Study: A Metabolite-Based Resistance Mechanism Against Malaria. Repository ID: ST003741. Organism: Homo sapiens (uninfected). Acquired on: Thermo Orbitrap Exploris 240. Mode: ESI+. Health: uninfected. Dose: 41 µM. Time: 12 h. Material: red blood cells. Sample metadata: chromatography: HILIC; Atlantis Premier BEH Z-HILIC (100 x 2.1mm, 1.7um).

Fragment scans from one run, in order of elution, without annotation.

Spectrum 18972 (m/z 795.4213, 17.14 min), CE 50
110.0715  100
84.0809  69
731.5782  44
200.0585  40
147.8540  39
92.0602  35
120.0811  34

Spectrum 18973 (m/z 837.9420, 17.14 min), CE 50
110.0714  100
276.9777  46
473.4500  43
183.0835  35

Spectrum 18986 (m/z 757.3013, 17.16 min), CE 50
654.3613  100
553.3120  52
637.3280  52
656.3690  45
692.3738  35
530.2974  31
749.4385  29
468.8929  29
636.8425  27
466.2806  26

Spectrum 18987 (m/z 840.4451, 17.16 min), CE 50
654.3610  100
767.4450  88
749.4384  55
768.4374  43
837.9520  40
553.3115  38
476.2558  36
453.2160  30

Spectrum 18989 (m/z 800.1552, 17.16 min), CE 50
654.3612  100
770.9402  60
587.3263  47

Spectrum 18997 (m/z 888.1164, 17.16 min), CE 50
110.0714  100
129.1022  44
120.0804  28
94.6583  24
99.4256  22

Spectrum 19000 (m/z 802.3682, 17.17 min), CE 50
415.3773  100
485.8337  80

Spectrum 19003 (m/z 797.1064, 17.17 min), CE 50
654.3589  100
767.4442  80
637.3356  38
553.3098  36
655.3608  35
768.4457  31
772.4257  28
467.1870  24
693.3812  23
524.2478  22

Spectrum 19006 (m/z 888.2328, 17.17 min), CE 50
110.0713  100
120.0813  72
129.1027  39
174.1673  24
409.2308  20

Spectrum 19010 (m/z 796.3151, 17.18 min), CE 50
767.4446  100
654.3610  65
778.6896  52
498.7889  50
651.8212  48

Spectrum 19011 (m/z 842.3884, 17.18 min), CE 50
767.4465  100
839.4316  91
654.3651  90
842.3977  69
757.4175  59
839.8944  59
655.3655  53
768.4386  52
497.2099  49
637.3095  47

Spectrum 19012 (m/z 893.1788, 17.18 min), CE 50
654.3631  100
767.4391  82
890.8858  57
655.3610  53
637.3189  45
724.4302  45
407.2132  43
658.3453  43
525.2881  41
416.5121  38

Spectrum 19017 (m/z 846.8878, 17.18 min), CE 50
654.3538  100
586.0795  68
430.1824  56

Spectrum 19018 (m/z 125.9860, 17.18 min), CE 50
108.0443  100
88.9793  41
60.9409  40
81.0330  40

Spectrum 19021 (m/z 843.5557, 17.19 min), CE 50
767.4402  100
654.3602  84
813.4161  58
772.9289  58
822.1958  46
541.2780  42
530.2894  38
417.2028  35

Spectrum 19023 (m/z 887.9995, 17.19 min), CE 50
110.0716  100
120.0810  48
129.1026  38
136.0751  30
744.1315  30

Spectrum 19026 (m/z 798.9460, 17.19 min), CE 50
795.2788  100
767.4477  91
637.3455  76

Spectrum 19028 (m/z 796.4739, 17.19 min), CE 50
654.3607  100
767.4488  86
768.4260  61
467.1872  49
749.4391  48
524.2473  43
655.3581  42
693.3926  40
553.3140  40
656.3576  31

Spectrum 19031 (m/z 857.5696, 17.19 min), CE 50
682.3913  100
725.9349  92
847.3161  70

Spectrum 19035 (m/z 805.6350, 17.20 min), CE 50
456.5702  100

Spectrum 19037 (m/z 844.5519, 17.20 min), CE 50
654.3586  100
767.4523  85
769.4510  55
637.3318  52

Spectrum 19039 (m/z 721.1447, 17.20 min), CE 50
767.4379  100
2675.3774  91
1192.6255  84
876.0255  71

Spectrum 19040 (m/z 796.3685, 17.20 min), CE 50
654.3601  100
767.4420  60
634.3776  48
591.3286  42

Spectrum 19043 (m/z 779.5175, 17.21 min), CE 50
913.4974  100
1142.1272  88

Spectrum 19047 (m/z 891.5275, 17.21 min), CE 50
654.3575  100
767.4456  62
768.4448  47
866.5051  37
820.4873  35
637.3296  33
749.4387  31
553.3135  28
867.4960  26
445.2102  25

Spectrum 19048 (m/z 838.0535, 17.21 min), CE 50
110.0716  100
302.9037  39
608.2339  38
600.9145  37
120.0355  35

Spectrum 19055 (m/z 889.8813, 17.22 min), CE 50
654.3591  100
767.4466  92
763.4229  61
772.4298  51
750.4376  50
655.3781  49
768.4315  49
445.2083  46
453.2159  42
524.2499  42

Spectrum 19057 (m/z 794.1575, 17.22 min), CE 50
110.0711  100
84.0808  66
116.7368  49

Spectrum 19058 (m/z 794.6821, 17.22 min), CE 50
155.8896  100
183.0102  94
438.9604  93
154.8977  85

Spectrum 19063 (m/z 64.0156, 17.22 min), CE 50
50.7289  100
58.8952  98
48.3266  96
48.6963  95
41.2718  94
43.4056  94
54.5400  94
50.7931  92
40.6894  91
47.1273  91

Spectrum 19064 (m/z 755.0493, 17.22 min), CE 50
477.5210  100
110.0717  90
169.2277  87
113.2308  77

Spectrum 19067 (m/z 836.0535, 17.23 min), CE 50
422.5609  100
428.7869  93

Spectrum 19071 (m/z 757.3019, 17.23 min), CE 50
654.3605  100
553.3120  45
749.4421  42
637.3385  37
755.6558  34
655.3634  34
467.1867  33
499.2540  28
509.2693  27
635.3518  26

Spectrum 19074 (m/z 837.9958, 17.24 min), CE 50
110.0716  100
228.4275  60
120.0804  37
616.1396  32
103.2673  28

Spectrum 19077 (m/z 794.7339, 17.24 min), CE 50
438.1961  100
624.2285  100
443.1555  97
734.2023  94
514.2001  91
505.3383  91
654.1862  89
453.2937  89
565.5209  84
709.2499  84

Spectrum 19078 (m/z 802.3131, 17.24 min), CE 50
802.1997  100
4214.6724  98
2585.3640  87

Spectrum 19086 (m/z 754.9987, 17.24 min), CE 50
407.1200  100
748.6573  98
206.0985  94
135.0173  88

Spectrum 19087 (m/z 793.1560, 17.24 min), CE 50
110.0720  100
598.0209  82
94.3686  72
165.7710  72
616.6393  71

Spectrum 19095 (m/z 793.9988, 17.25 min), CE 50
228.4256  100
184.2850  98
124.2813  85
398.1455  73
85.9641  69

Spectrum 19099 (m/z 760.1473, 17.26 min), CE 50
738.6310  100

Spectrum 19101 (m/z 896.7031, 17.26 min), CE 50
867.4516  100
442.9600  77

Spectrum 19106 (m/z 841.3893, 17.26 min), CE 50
654.3567  100
767.4403  99
553.3122  43
768.4487  41
772.4202  39
538.2286  30
656.3676  29
749.4417  28
655.3614  27
820.4825  26

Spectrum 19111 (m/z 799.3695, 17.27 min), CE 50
767.4393  100
654.3556  94
553.3109  61
791.5242  54
637.3281  47

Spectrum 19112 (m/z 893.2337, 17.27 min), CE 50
654.3562  100
767.4465  80
637.3422  53
772.4217  49
866.5178  44
889.5526  44

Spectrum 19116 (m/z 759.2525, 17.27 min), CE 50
654.3579  100
757.0072  79

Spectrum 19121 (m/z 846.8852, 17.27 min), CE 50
844.7079  100
767.4425  90
804.4045  66

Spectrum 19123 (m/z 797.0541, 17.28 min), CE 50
654.3583  100
767.4385  69
553.3132  47
467.1895  43
655.3611  42
768.4455  38
749.4525  34
772.4281  34
637.3261  32
466.2787  29

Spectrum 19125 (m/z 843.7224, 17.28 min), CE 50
654.3599  100
553.3140  69
767.4480  67
726.3656  62
749.4421  54
768.4593  50

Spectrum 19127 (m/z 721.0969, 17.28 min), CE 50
654.3582  100
438.2553  80

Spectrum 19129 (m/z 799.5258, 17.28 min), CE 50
654.3553  100
767.4380  63

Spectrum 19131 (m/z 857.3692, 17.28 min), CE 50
726.4317  100
564.4056  85
710.8305  84
686.0048  77
522.1895  76
725.9315  75
702.9182  70

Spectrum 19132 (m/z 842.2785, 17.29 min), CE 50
767.4435  100
655.3575  90
654.3616  82
637.3474  71
839.3989  62
768.4485  58
484.2841  53
553.3090  52
820.4939  51
808.3972  48

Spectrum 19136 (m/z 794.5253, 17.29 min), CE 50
110.0714  100
302.3381  65
290.5346  58
154.8576  51
207.4331  49
92.5563  48
140.2392  44

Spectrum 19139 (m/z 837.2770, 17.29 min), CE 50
110.0714  100
259.0209  29
111.8465  29
156.8099  28
144.1729  27
169.1385  27
129.1028  26
703.8331  26
167.1882  25

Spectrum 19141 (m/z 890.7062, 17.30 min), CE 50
767.4423  100
654.3584  90
553.3090  47
768.4454  40
866.4992  36
772.9322  30
524.2492  29
637.3324  29
655.3624  27
467.1888  27

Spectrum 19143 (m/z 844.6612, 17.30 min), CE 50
654.3607  100
767.4443  74
662.3741  60
820.5068  59

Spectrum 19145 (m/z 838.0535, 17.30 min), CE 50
110.0710  100
678.8819  62
660.2335  60
129.1024  60
360.3808  53

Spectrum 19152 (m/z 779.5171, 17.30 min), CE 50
699.4916  100
406.9925  98

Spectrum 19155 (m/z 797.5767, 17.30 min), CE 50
654.3538  100
767.4371  91
553.3081  45
768.4463  45
467.1876  42
656.3719  31
637.3325  31
550.3088  28
749.4517  27
671.3656  23

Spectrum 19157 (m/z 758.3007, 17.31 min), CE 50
565.3273  100
564.2319  76
515.1312  74
